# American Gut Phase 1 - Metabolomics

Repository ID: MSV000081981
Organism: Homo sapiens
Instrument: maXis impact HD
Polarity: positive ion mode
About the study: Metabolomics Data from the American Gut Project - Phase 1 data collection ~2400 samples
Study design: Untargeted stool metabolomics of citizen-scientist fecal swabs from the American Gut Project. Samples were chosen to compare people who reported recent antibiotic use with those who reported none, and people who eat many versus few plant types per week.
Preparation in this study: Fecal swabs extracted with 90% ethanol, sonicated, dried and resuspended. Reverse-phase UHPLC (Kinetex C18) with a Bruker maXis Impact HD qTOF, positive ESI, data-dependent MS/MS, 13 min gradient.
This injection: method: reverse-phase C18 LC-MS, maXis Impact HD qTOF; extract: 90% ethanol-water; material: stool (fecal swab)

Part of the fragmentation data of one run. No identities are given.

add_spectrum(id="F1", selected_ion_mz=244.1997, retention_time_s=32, mz_array=np.array([83.0484, 84.0788, 100.0739, 114.0903, 115.0923, 128.1052, 173.1245, 183.0606, 185.1692, 198.1200, 199.0230, 200.1272, 217.0390, 226.0709, 227.1745, 228.1236, 235.0482, 244.2019]), intensity_array=np.array([11, 14, 235, 36, 13, 32, 12, 21, 13, 19, 18, 14, 18, 11, 27, 15, 29, 999]))

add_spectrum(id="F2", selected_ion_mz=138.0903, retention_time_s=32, mz_array=np.array([119.0352, 121.0634, 138.0908]), intensity_array=np.array([63, 999, 478]))

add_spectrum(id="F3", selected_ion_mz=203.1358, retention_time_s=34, mz_array=np.array([86.0957, 130.0508, 142.0945, 143.0589, 144.0659, 158.1181, 171.0923, 177.0529, 187.1015, 203.1384]), intensity_array=np.array([999, 63, 43, 40, 55, 136, 45, 43, 48, 475]))

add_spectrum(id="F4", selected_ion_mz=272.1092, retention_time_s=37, mz_array=np.array([80.0471, 122.0575, 127.0386, 134.0561, 144.0122, 146.0601, 146.0786, 177.1084, 189.0959, 195.0397, 196.0964, 227.1591, 235.1057, 237.1187, 254.1060, 255.1033, 263.0507, 272.1095]), intensity_array=np.array([38, 51, 223, 53, 39, 54, 41, 54, 57, 51, 41, 40, 82, 59, 128, 69, 47, 999]))

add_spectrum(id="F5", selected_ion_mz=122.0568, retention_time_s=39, mz_array=np.array([79.0515, 93.0690, 104.0080, 120.0830, 122.0560]), intensity_array=np.array([35, 61, 44, 38, 999]))

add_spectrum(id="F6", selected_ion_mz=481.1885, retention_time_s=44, mz_array=np.array([87.0458, 118.0871, 120.0802, 140.0725, 143.0715, 166.0883, 173.1641, 175.0341, 234.9826, 258.0048, 303.0397, 313.1223, 349.0258, 374.0670, 411.8651, 421.1674, 454.9529, 481.1896]), intensity_array=np.array([32, 32, 62, 33, 46, 42, 31, 33, 42, 41, 37, 32, 35, 42, 41, 63, 36, 999]))

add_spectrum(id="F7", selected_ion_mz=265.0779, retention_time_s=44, mz_array=np.array([86.0586, 100.0747, 120.0803, 121.0832, 127.0419, 144.0483, 149.0316, 150.0399, 150.0651, 163.0881, 166.0856, 174.0674, 192.0246, 219.0687, 234.0943, 246.1377, 249.0789, 265.0768]), intensity_array=np.array([52, 381, 988, 126, 63, 50, 76, 63, 65, 79, 999, 57, 65, 47, 71, 49, 50, 175]))

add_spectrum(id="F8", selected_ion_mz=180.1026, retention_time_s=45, mz_array=np.array([84.0787, 86.0943, 88.0179, 100.0761, 101.0755, 114.1028, 134.0965, 135.1042, 136.0742, 147.1093, 156.0807, 156.9920, 162.0547, 163.0754, 167.0089, 168.0867, 175.1144, 180.0991]), intensity_array=np.array([82, 206, 99, 80, 60, 69, 999, 80, 85, 126, 178, 110, 80, 82, 91, 107, 58, 494]))

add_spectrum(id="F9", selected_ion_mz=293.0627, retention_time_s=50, mz_array=np.array([82.0525, 85.0259, 109.0759, 121.0329, 124.0364, 137.0587, 143.1042, 147.0677, 156.0869, 158.1561, 159.0616, 164.1024, 187.1429, 188.0984, 205.1429, 234.0985, 267.0306, 293.0608]), intensity_array=np.array([70, 72, 67, 128, 84, 101, 75, 77, 113, 96, 79, 70, 79, 87, 89, 87, 82, 999]))

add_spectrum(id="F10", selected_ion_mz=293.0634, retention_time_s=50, mz_array=np.array([106.0268, 112.0798, 117.0665, 120.0775, 129.1016, 136.0606, 137.0571, 141.0688, 143.1166, 195.0645, 201.0898, 202.1015, 208.0979, 247.1060, 249.0736, 272.0566, 276.0932, 293.0620]), intensity_array=np.array([62, 122, 76, 74, 136, 122, 93, 91, 88, 62, 81, 72, 62, 72, 67, 91, 93, 999]))

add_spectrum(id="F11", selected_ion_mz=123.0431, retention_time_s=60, mz_array=np.array([79.0492, 105.0356, 121.0293, 123.0437]), intensity_array=np.array([52, 60, 72, 999]))

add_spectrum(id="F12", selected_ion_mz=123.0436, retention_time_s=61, mz_array=np.array([82.9868, 105.0687, 123.0441]), intensity_array=np.array([45, 50, 999]))

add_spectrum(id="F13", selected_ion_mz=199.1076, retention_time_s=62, mz_array=np.array([100.0724, 110.0686, 114.9715, 122.9677, 123.0401, 131.9741, 152.0709, 153.0754, 170.0679, 172.0807, 173.1417, 176.0096, 176.9774, 181.0561, 181.0885, 182.0848, 188.0544, 199.1076]), intensity_array=np.array([86, 89, 64, 83, 72, 69, 94, 142, 58, 64, 130, 47, 53, 86, 64, 64, 69, 999]))

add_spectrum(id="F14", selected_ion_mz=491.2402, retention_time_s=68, mz_array=np.array([84.0782, 113.0635, 129.1376, 169.0904, 170.0925, 182.0827, 198.1551, 222.1629, 252.0182, 306.1288, 335.8243, 342.2381, 358.0931, 422.0354, 434.9340, 443.0167, 478.5032, 491.2472]), intensity_array=np.array([81, 96, 87, 123, 90, 78, 111, 90, 84, 81, 99, 114, 99, 108, 126, 111, 114, 999]))

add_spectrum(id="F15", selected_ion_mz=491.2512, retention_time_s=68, mz_array=np.array([147.0759, 148.1082, 151.0909, 153.1049, 168.1154, 176.0860, 195.0084, 203.0676, 245.9812, 252.0796, 305.1287, 342.1162, 371.1848, 436.0515, 471.1736, 472.1646, 489.3532, 491.2466]), intensity_array=np.array([106, 96, 119, 86, 103, 103, 132, 93, 96, 119, 93, 99, 109, 122, 112, 99, 109, 999]))

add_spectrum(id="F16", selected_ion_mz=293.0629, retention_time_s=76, mz_array=np.array([85.0996, 97.0636, 119.0701, 121.1062, 123.0752, 130.0490, 167.0209, 173.0891, 185.0394, 239.0006, 249.0462, 256.0551, 267.8751, 270.0026, 270.9309, 273.1265, 277.0899, 293.0613]), intensity_array=np.array([72, 65, 60, 98, 62, 60, 86, 84, 62, 62, 79, 77, 108, 62, 74, 60, 86, 999]))

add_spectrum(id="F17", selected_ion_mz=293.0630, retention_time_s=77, mz_array=np.array([84.9593, 117.0684, 120.9988, 155.0406, 158.0976, 172.1167, 172.9442, 178.9943, 185.1251, 203.0428, 225.1238, 227.1073, 237.0583, 252.1283, 261.9569, 277.0293, 281.0268, 293.0630]), intensity_array=np.array([33, 44, 37, 38, 36, 44, 38, 49, 42, 45, 48, 38, 67, 45, 36, 40, 47, 999]))

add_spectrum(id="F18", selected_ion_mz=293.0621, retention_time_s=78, mz_array=np.array([87.0986, 133.0602, 143.0570, 162.0497, 185.1317, 200.1436, 201.0124, 203.1271, 216.0913, 237.1155, 251.0102, 256.0765, 258.0865, 264.1067, 273.0361, 276.1096, 291.0933, 293.0625]), intensity_array=np.array([31, 30, 42, 30, 24, 33, 30, 39, 60, 24, 27, 24, 32, 28, 26, 23, 37, 999]))

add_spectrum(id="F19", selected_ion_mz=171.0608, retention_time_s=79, mz_array=np.array([97.0284, 100.9899, 147.0482, 163.0665, 171.0611]), intensity_array=np.array([87, 66, 103, 119, 999]))

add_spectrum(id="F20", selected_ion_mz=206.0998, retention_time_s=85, mz_array=np.array([118.0638, 144.0792, 146.0590, 159.0923, 188.0700, 189.0733]), intensity_array=np.array([111, 133, 392, 93, 999, 77]))

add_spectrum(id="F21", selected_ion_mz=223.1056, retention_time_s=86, mz_array=np.array([106.0407, 116.9968, 120.0790, 123.1152, 134.0590, 135.0262, 154.9468, 163.0346, 163.9971, 166.0850, 172.0540, 181.0140, 186.9386, 195.0009, 204.0768, 205.0758, 211.0227, 223.1045]), intensity_array=np.array([179, 265, 999, 278, 675, 212, 205, 284, 192, 662, 205, 192, 245, 205, 588, 225, 205, 846]))

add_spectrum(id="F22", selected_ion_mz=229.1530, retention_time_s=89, mz_array=np.array([86.0949, 91.0531, 97.0084, 109.0625, 111.0814, 116.0688, 118.0822, 118.9449, 132.0996, 147.1313, 163.0424, 172.0297, 181.0388, 182.0920, 183.1131, 188.0377, 213.1608, 214.1152]), intensity_array=np.array([302, 121, 81, 118, 87, 999, 128, 78, 131, 93, 96, 93, 100, 112, 118, 112, 103, 100]))

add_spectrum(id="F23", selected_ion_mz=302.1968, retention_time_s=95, mz_array=np.array([86.0982, 102.0900, 132.0640, 142.0866, 151.0942, 153.0824, 159.1148, 174.0615, 183.0633, 185.1582, 187.1073, 211.0899, 213.1615, 245.0847, 258.1639, 284.0899, 285.1176, 302.1982]), intensity_array=np.array([240, 219, 101, 98, 98, 108, 175, 105, 91, 219, 203, 118, 219, 125, 105, 128, 115, 999]))

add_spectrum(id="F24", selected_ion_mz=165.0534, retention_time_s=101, mz_array=np.array([84.9592, 110.0777, 118.9422, 123.0400, 125.9852, 126.0493, 136.9507, 137.0319, 137.0590, 141.9816, 142.9677, 149.0783, 154.0348, 165.0532]), intensity_array=np.array([32, 52, 36, 30, 52, 81, 37, 47, 407, 109, 41, 54, 52, 999]))

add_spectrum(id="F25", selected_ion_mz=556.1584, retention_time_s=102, mz_array=np.array([124.0752, 136.0616, 169.0447, 176.0311, 198.1183, 203.0066, 204.0839, 221.0192, 276.1383, 331.0491, 333.0037, 339.0162, 348.0532, 364.0789, 392.1085, 392.1359, 393.0777, 516.7794]), intensity_array=np.array([86, 999, 118, 86, 107, 97, 114, 190, 97, 162, 104, 114, 121, 124, 86, 100, 118, 86]))

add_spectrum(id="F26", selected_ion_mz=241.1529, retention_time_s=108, mz_array=np.array([86.0929, 89.0587, 90.0626, 107.0710, 133.0848, 134.0884, 152.1049, 178.1151, 239.1482, 241.1529]), intensity_array=np.array([48, 999, 451, 49, 641, 635, 70, 145, 103, 149]))

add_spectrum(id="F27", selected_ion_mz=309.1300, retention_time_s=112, mz_array=np.array([88.0736, 127.0575, 156.0738, 158.0450, 191.0650, 191.1157, 220.0574, 229.0629, 231.1675, 235.1478, 249.0955, 251.1368, 255.0929, 278.1074, 286.0629, 292.1142, 307.1676, 309.1278]), intensity_array=np.array([69, 51, 58, 56, 55, 122, 60, 60, 134, 72, 69, 70, 95, 56, 65, 58, 77, 999]))

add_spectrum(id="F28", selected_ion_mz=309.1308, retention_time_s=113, mz_array=np.array([120.0693, 121.0653, 123.0460, 136.0454, 182.0579, 191.1116, 202.0965, 205.7852, 207.0806, 231.0679, 233.0670, 237.0440, 251.0848, 264.7213, 284.0463, 294.2242, 302.1792, 309.1321]), intensity_array=np.array([77, 54, 54, 75, 54, 81, 79, 70, 63, 68, 49, 49, 81, 65, 51, 51, 56, 999]))

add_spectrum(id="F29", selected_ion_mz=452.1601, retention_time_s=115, mz_array=np.array([116.0710, 120.0805, 121.0812, 137.0229, 139.0484, 139.1443, 144.0838, 156.0814, 211.0870, 221.0601, 231.0980, 283.0518, 322.1423, 331.1458, 363.1094, 407.1477, 449.2343, 452.1580]), intensity_array=np.array([90, 156, 129, 108, 115, 90, 84, 228, 86, 84, 86, 99, 88, 108, 111, 95, 111, 999]))

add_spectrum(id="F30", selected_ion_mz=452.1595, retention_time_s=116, mz_array=np.array([86.0980, 116.0688, 120.0815, 141.0593, 216.0646, 223.0708, 235.0788, 242.0648, 248.0934, 269.0926, 305.0923, 322.1438, 403.0071, 407.1412, 435.1342, 449.2101, 450.2209, 452.1598]), intensity_array=np.array([185, 205, 200, 120, 168, 151, 160, 157, 128, 208, 134, 194, 126, 120, 188, 123, 163, 999]))

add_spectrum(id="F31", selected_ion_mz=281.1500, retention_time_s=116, mz_array=np.array([113.0610, 120.0739, 131.8678, 135.0898, 136.9368, 158.1275, 167.0675, 169.0768, 177.0340, 177.1058, 179.0510, 198.0215, 201.1143, 220.1087, 221.0222, 236.0954, 260.1263, 281.1500]), intensity_array=np.array([92, 95, 117, 120, 142, 83, 156, 83, 86, 86, 111, 100, 86, 120, 86, 153, 97, 999]))

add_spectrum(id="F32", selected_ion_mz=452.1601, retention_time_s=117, mz_array=np.array([120.0809, 146.0258, 156.0733, 175.0883, 198.0200, 235.0836, 254.0890, 269.0940, 285.1393, 305.0939, 314.1143, 331.1378, 335.1487, 389.1247, 391.8295, 407.1360, 435.1382, 452.1583]), intensity_array=np.array([146, 67, 66, 92, 77, 163, 60, 61, 63, 246, 73, 106, 67, 102, 76, 83, 114, 999]))

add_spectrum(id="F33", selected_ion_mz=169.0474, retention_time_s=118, mz_array=np.array([89.0570, 105.9573, 107.0493, 112.1087, 125.0355, 126.0419, 127.0045, 134.0880, 138.9857, 141.0270, 146.1128, 149.9582, 149.9993, 152.0725, 160.0561, 166.0010, 166.0411, 169.0473]), intensity_array=np.array([79, 76, 96, 59, 79, 64, 56, 83, 74, 79, 76, 69, 108, 61, 604, 76, 83, 999]))

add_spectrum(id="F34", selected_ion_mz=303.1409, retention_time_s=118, mz_array=np.array([86.0949, 116.0660, 130.0673, 138.0901, 143.1197, 175.0551, 187.1010, 189.0819, 199.1819, 204.0072, 215.1341, 246.0721, 255.0831, 282.0271, 294.6878, 301.0809, 301.1760, 303.1422]), intensity_array=np.array([129, 74, 89, 74, 74, 77, 120, 134, 117, 79, 93, 81, 125, 89, 86, 91, 115, 999]))

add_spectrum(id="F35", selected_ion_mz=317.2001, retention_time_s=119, mz_array=np.array([87.0424, 88.0462, 89.0577, 116.0694, 131.0715, 157.0871, 175.0956, 176.0943, 219.1263, 245.1395, 263.1477, 264.1521, 281.1576, 298.1802, 315.1596]), intensity_array=np.array([999, 46, 199, 109, 78, 71, 850, 42, 93, 111, 690, 133, 95, 54, 58]))

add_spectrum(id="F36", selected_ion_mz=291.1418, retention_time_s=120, mz_array=np.array([83.0460, 133.0399, 134.0509, 179.1369, 181.0665, 188.0690, 189.0910, 207.1198, 221.0198, 231.1386, 232.0613, 259.1128, 263.1198, 273.0912, 274.0352, 277.0811, 289.2041, 291.1425]), intensity_array=np.array([80, 71, 69, 82, 71, 104, 122, 67, 118, 91, 67, 444, 75, 69, 71, 89, 151, 999]))

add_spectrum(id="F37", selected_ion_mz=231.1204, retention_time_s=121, mz_array=np.array([86.0949, 121.0605, 126.0536, 129.0995, 134.0932, 166.0564, 170.0619, 175.0835, 188.9919, 191.0114, 202.2120, 208.0940, 209.1041, 210.1232, 218.1635, 227.1008, 229.0644, 231.1194]), intensity_array=np.array([93, 134, 106, 65, 78, 84, 84, 81, 100, 90, 106, 109, 125, 78, 93, 121, 199, 999]))

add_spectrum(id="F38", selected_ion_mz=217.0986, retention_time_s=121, mz_array=np.array([118.0874, 122.0561, 128.9891, 143.0692, 144.0800, 145.0845, 155.0613, 157.1327, 158.1334, 169.1286, 170.0810, 172.0665, 173.1098, 183.0146, 187.0790, 189.0476, 215.0498, 217.0999]), intensity_array=np.array([45, 43, 54, 49, 999, 43, 53, 49, 45, 43, 43, 53, 104, 85, 54, 49, 48, 742]))

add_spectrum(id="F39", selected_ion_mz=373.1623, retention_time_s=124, mz_array=np.array([84.0825, 86.0952, 111.0456, 133.0831, 135.0123, 140.0553, 153.0312, 157.0641, 173.0941, 189.1240, 201.1154, 241.0992, 254.1086, 261.1412, 264.0922, 304.1535, 371.1852, 373.1610]), intensity_array=np.array([128, 338, 107, 247, 161, 107, 125, 97, 122, 128, 116, 119, 125, 171, 119, 113, 100, 999]))

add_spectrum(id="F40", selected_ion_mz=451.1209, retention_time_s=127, mz_array=np.array([120.1502, 138.1045, 165.0512, 181.0503, 188.0698, 190.0841, 193.0392, 195.0697, 283.0143, 305.7608, 323.2351, 331.1732, 332.1736, 355.0846, 371.1599, 404.2155, 449.1481, 451.1220]), intensity_array=np.array([20, 20, 30, 27, 24, 20, 19, 29, 23, 26, 21, 119, 22, 22, 28, 26, 39, 999]))

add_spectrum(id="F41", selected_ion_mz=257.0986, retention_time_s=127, mz_array=np.array([84.0437, 101.0635, 130.0424, 143.1159, 152.1027, 175.9037, 180.0987, 185.0928, 185.1313, 192.0210, 196.0912, 199.0430, 204.1339, 211.0499, 239.1466, 249.0538, 253.0416, 257.0984]), intensity_array=np.array([15, 15, 18, 14, 14, 18, 15, 18, 17, 14, 17, 14, 42, 16, 35, 18, 14, 999]))

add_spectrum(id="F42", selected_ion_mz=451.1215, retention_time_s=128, mz_array=np.array([86.0949, 102.0580, 110.0809, 112.0184, 133.0918, 142.9423, 187.0596, 199.0864, 209.0872, 239.0841, 258.0919, 287.0793, 331.1703, 346.7292, 403.2342, 428.6540, 434.1945, 451.1202]), intensity_array=np.array([23, 25, 23, 16, 16, 22, 18, 19, 16, 15, 17, 17, 100, 19, 21, 17, 23, 999]))

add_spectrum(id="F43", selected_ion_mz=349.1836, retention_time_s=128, mz_array=np.array([86.0958, 139.0373, 151.1012, 175.0754, 187.1071, 207.0625, 217.0458, 222.0795, 223.0575, 228.1749, 235.0961, 239.0564, 264.0999, 275.1529, 303.0979, 333.0978, 347.1411, 349.1811]), intensity_array=np.array([90, 109, 88, 116, 95, 116, 126, 100, 154, 90, 116, 97, 100, 135, 90, 147, 107, 999]))

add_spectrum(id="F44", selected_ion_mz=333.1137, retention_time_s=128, mz_array=np.array([89.0620, 105.0677, 114.0897, 130.0673, 139.0380, 156.0658, 167.0671, 187.1117, 205.0551, 205.0978, 209.1239, 245.1276, 264.7623, 271.1189, 297.1430, 315.1464, 330.2059, 333.1133]), intensity_array=np.array([69, 69, 73, 117, 145, 67, 80, 61, 75, 75, 65, 136, 61, 65, 114, 90, 58, 999]))

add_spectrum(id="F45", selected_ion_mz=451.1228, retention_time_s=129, mz_array=np.array([84.0793, 101.0612, 119.0688, 123.0787, 128.0746, 165.0538, 182.9900, 274.1897, 287.1482, 291.1252, 301.0741, 311.1742, 325.1116, 407.1795, 409.1796, 448.2300, 449.1961, 451.1220]), intensity_array=np.array([66, 55, 55, 46, 49, 48, 49, 60, 83, 61, 51, 57, 52, 60, 51, 64, 89, 999]))

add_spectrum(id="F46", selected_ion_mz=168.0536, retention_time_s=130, mz_array=np.array([84.9575, 117.0380, 120.9796, 126.0419, 130.0544, 131.0509, 132.9563, 132.9842, 135.0471, 136.0686, 139.0511, 143.9975, 145.0189, 148.0522, 151.0889, 155.0462, 157.0493, 168.0547]), intensity_array=np.array([64, 57, 19, 45, 36, 25, 24, 18, 38, 20, 172, 17, 28, 46, 26, 42, 23, 999]))

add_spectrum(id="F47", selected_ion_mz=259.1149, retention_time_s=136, mz_array=np.array([84.0477, 84.0795, 86.0730, 128.9902, 132.1039, 161.0901, 173.0822, 181.0897, 184.9877, 191.0482, 205.0500, 205.0866, 209.0827, 220.0999, 223.0996, 231.0260, 236.9490, 259.1151]), intensity_array=np.array([65, 65, 81, 63, 75, 103, 61, 69, 69, 77, 67, 73, 85, 61, 77, 87, 65, 999]))

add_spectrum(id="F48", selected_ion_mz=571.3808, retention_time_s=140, mz_array=np.array([86.0952, 245.1861, 246.1892, 327.2025, 571.3801]), intensity_array=np.array([209, 999, 66, 249, 69]))

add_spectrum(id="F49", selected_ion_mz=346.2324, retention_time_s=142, mz_array=np.array([89.0588, 133.0848, 134.0884, 177.1117, 327.2007, 328.2042, 329.2062, 344.2268]), intensity_array=np.array([341, 376, 44, 174, 999, 255, 51, 68]))

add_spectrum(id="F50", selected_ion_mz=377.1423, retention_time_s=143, mz_array=np.array([120.0800, 129.1080, 166.1214, 210.0720, 220.0741, 228.1226, 242.1482, 251.0769, 277.0899, 303.0853, 319.1388, 320.1345, 321.1180, 334.1198, 341.2093, 344.1194, 359.1827, 377.1400]), intensity_array=np.array([39, 31, 27, 32, 28, 36, 31, 33, 42, 32, 131, 28, 42, 27, 60, 27, 32, 999]))

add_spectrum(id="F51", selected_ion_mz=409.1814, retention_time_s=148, mz_array=np.array([407.1882, 409.1828]), intensity_array=np.array([726, 999]))

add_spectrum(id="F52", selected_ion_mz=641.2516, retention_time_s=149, mz_array=np.array([89.0582, 133.0853, 156.0104, 177.1123, 271.0316, 371.2265, 372.2288]), intensity_array=np.array([87, 187, 78, 85, 96, 999, 164]))

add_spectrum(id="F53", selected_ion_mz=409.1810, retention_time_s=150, mz_array=np.array([349.1819, 407.1876, 409.1823]), intensity_array=np.array([98, 999, 323]))

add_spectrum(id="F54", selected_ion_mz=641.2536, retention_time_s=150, mz_array=np.array([89.0600, 133.0845, 156.0107, 177.1122, 221.1362, 271.0290, 283.1782, 371.2269, 372.2319]), intensity_array=np.array([67, 205, 103, 80, 51, 132, 40, 999, 204]))

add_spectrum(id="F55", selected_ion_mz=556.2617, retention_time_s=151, mz_array=np.array([89.0583, 133.0843, 271.0315, 459.2813, 460.2809, 476.3069, 477.3098, 481.2622]), intensity_array=np.array([226, 223, 61, 338, 54, 999, 164, 59]))

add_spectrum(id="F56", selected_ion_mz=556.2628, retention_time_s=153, mz_array=np.array([118.0309, 133.0846, 153.0521, 177.1134, 217.1033, 254.1399, 279.1424, 281.0582, 319.1454, 353.1154, 385.9088, 459.2756, 476.3028, 477.3067, 478.3086, 481.2581, 537.2707, 553.2601]), intensity_array=np.array([94, 270, 83, 106, 85, 85, 128, 85, 125, 83, 96, 230, 999, 323, 83, 119, 179, 100]))

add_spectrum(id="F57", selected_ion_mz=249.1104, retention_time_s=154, mz_array=np.array([102.0530, 116.0743, 118.0846, 120.0862, 129.0569, 169.0349, 171.0916, 189.0652, 191.0755, 202.0919, 215.0839, 219.0494, 227.0753, 229.9662, 230.1389, 231.1264, 232.1103, 249.1089]), intensity_array=np.array([98, 118, 779, 132, 115, 145, 108, 101, 98, 203, 98, 142, 108, 132, 108, 115, 165, 999]))

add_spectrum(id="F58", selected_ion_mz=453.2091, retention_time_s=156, mz_array=np.array([451.2156, 453.2102]), intensity_array=np.array([721, 999]))

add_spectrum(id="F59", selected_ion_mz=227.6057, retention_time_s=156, mz_array=np.array([139.0490, 145.0178, 148.0585, 161.0645, 162.0665, 163.0280, 174.0723, 181.0369, 183.0775, 189.0417, 196.0871, 205.0647, 205.0909, 206.0884, 207.0527, 208.0579, 209.1168, 225.0664]), intensity_array=np.array([53, 173, 60, 475, 50, 212, 47, 171, 624, 158, 57, 52, 999, 73, 449, 62, 138, 108]))

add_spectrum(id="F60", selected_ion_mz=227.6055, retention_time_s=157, mz_array=np.array([139.0509, 145.0169, 145.0986, 148.0559, 152.0616, 159.0298, 161.0641, 163.0278, 167.1048, 174.0710, 181.0402, 183.0759, 189.0441, 205.0912, 207.0533, 209.1177]), intensity_array=np.array([246, 202, 49, 211, 64, 56, 610, 352, 45, 113, 128, 406, 199, 999, 523, 93]))

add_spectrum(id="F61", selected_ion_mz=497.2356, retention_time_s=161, mz_array=np.array([120.0798, 495.2418, 497.2368]), intensity_array=np.array([34, 720, 999]))

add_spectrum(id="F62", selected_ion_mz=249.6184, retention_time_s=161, mz_array=np.array([126.0441, 145.0187, 152.0579, 161.0643, 163.0275, 174.0722, 181.0375, 183.0768, 189.0415, 196.0856, 205.0911, 207.0545, 218.1051, 225.0632, 227.1045, 233.0685]), intensity_array=np.array([43, 140, 123, 363, 202, 110, 119, 315, 74, 50, 520, 480, 42, 67, 999, 293]))

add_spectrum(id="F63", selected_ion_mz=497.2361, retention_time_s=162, mz_array=np.array([437.2305, 495.2403, 497.2359]), intensity_array=np.array([36, 882, 999]))

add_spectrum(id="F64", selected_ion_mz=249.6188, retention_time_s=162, mz_array=np.array([89.0588, 139.0531, 145.0152, 161.0636, 163.0280, 174.0717, 181.0385, 183.0775, 189.0427, 196.0844, 205.0915, 207.0541, 218.1045, 225.0620, 227.1040, 228.1059, 233.0709, 234.0783]), intensity_array=np.array([126, 76, 188, 306, 330, 83, 184, 277, 179, 119, 294, 582, 71, 119, 999, 60, 198, 54]))

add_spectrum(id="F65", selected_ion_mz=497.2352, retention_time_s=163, mz_array=np.array([437.2357, 495.2414, 497.2374]), intensity_array=np.array([94, 999, 241]))

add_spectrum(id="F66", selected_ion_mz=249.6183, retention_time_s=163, mz_array=np.array([89.0578, 145.0182, 161.0640, 163.0294, 174.0735, 181.0386, 183.0786, 189.0411, 196.0854, 205.0904, 207.0541, 218.0986, 225.0634, 227.1040, 228.1062, 233.0678, 234.0741, 248.0977]), intensity_array=np.array([124, 139, 226, 227, 211, 159, 423, 232, 117, 378, 576, 93, 89, 999, 104, 244, 92, 71]))

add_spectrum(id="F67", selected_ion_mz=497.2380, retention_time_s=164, mz_array=np.array([437.2363, 495.2409, 497.2385]), intensity_array=np.array([89, 999, 108]))

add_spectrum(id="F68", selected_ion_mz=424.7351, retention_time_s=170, mz_array=np.array([89.0584, 112.0406, 121.0470, 124.9988, 133.0866, 135.0190, 177.1162, 179.0463, 201.1243, 209.0961, 220.0896, 253.1279, 275.1367, 319.1736, 363.1889, 416.2186, 416.7228, 417.2209]), intensity_array=np.array([999, 180, 168, 168, 579, 133, 183, 305, 208, 230, 140, 253, 203, 123, 158, 346, 190, 123]))

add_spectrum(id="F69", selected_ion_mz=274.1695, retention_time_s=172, mz_array=np.array([80.0544, 86.0956, 89.0589, 102.0668, 124.0806, 131.0682, 133.0849, 134.0917, 146.0896, 155.0971, 177.1091, 178.1150, 189.0411, 221.1363, 265.1607]), intensity_array=np.array([271, 48, 999, 277, 250, 91, 941, 87, 129, 205, 258, 48, 43, 92, 41]))

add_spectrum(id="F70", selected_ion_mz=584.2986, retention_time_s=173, mz_array=np.array([275.1134, 319.1378, 331.1705, 363.1617, 375.1939, 502.3230, 525.2864, 526.2943, 548.3292, 581.3549, 584.2960]), intensity_array=np.array([23, 31, 25, 25, 24, 20, 320, 64, 20, 33, 999]))

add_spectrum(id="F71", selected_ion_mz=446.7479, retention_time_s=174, mz_array=np.array([89.0582, 103.0741, 112.0397, 133.0842, 135.0198, 177.1129, 178.0824, 187.1402, 197.0604, 209.0978, 229.0379, 231.1072, 233.1048, 242.1045, 275.1350, 438.2235, 438.7420, 445.2393]), intensity_array=np.array([999, 179, 170, 550, 239, 242, 158, 155, 164, 184, 176, 196, 155, 199, 253, 590, 440, 202]))

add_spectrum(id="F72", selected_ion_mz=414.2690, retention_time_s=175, mz_array=np.array([87.0429, 89.0578, 115.0733, 124.0791, 133.0850, 159.0991, 175.0950, 177.1109, 185.1243, 219.1222, 220.1210, 221.1358, 263.1470, 327.1994, 379.2329, 397.2458, 399.2606, 414.2672]), intensity_array=np.array([999, 883, 263, 145, 534, 185, 227, 290, 164, 154, 132, 233, 149, 143, 206, 217, 682, 547]))

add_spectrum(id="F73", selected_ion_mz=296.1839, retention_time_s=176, mz_array=np.array([80.0535, 89.0585, 90.0619, 102.0672, 111.0719, 124.0798, 133.0851, 146.0948, 155.0988, 177.1111, 221.1361]), intensity_array=np.array([301, 815, 46, 253, 64, 312, 999, 65, 196, 403, 67]))

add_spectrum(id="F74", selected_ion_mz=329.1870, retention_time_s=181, mz_array=np.array([80.0538, 89.0585, 90.0617, 124.0799, 133.0846, 134.0867, 144.0767, 155.0989, 166.0904, 175.0929, 177.1111, 178.1138, 188.1028, 199.1274, 210.1175, 221.1371, 265.1656, 329.1879]), intensity_array=np.array([67, 999, 64, 88, 810, 103, 588, 76, 343, 54, 387, 102, 264, 78, 116, 125, 56, 78]))
